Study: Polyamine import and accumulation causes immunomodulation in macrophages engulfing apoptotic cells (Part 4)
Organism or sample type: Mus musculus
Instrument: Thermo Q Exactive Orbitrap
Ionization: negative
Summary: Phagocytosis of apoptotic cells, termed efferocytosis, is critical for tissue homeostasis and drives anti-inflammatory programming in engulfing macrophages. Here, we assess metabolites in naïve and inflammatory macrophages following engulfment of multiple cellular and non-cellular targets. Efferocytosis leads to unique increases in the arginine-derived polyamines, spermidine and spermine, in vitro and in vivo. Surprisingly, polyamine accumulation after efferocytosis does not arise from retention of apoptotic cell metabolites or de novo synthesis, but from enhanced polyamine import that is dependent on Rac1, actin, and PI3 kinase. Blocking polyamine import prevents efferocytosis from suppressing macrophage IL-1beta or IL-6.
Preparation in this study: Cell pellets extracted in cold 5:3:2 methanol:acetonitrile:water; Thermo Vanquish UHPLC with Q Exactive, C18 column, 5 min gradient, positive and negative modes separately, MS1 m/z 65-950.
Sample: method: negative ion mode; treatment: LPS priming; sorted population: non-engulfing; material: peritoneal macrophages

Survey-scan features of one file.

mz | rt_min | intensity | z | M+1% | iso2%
316.889 | 3.80 | 3.8e4 | - | - | -
236.870 | 3.80 | 3.6e4 | - | - | -
237.915 | 3.80 | 3.4e4 | - | - | -
337.796 | 3.80 | 1.5e4 | - | - | -
221.067 | 3.80 | 1.4e4 | - | - | -
139.069 | 3.80 | 1.4e4 | - | - | -
96.975 | 3.81 | 1.6e5 | - | - | -
88.987 | 3.81 | 1.2e5 | - | - | -
240.870 | 3.81 | 9.3e4 | - | - | -
204.903 | 3.81 | 6.1e4 | - | - | -
234.872 | 3.81 | 6.0e4 | - | - | -
237.871 | 3.81 | 5.5e4 | - | - | -
197.901 | 3.81 | 5.2e4 | - | - | -
242.872 | 3.81 | 4.0e4 | - | - | -
239.871 | 3.81 | 3.3e4 | - | - | -
426.022 | 3.81 | 3.1e4 | - | - | -
203.904 | 3.81 | 3.1e4 | - | - | -
134.058 | 3.81 | 2.3e4 | - | - | -
275.054 | 3.81 | 2.0e4 | - | - | -
138.909 | 3.81 | 2.0e4 | - | - | -
83.026 | 3.81 | 2.7e4 | - | - | -
296.937 | 3.81 | 2.4e4 | - | - | -
99.970 | 3.81 | 2.1e4 | - | - | -
174.991 | 3.82 | 7.3e4 | - | - | -
132.981 | 3.82 | 5.2e4 | - | - | -
132.945 | 3.82 | 1.9e4 | - | - | -
140.001 | 3.83 | 3.2e4 | - | - | -
182.988 | 3.83 | 2.9e4 | - | - | -
114.940 | 3.83 | 2.7e4 | - | - | -
194.945 | 3.83 | 2.7e4 | - | - | -
120.037 | 3.83 | 2.1e4 | - | - | -
299.098 | 3.83 | 1.2e5 | - | - | -
169.051 | 3.83 | 2.2e4 | - | - | -
130.991 | 3.84 | 4.4e4 | - | - | -
181.008 | 3.84 | 2.4e4 | - | - | -
199.169 | 3.84 | 2.0e4 | - | - | -
132.029 | 3.84 | 1.5e4 | - | - | -
131.060 | 3.84 | 1.3e4 | - | - | -
160.976 | 3.85 | 2.5e4 | - | - | -
93.000 | 3.85 | 1.8e4 | - | - | -
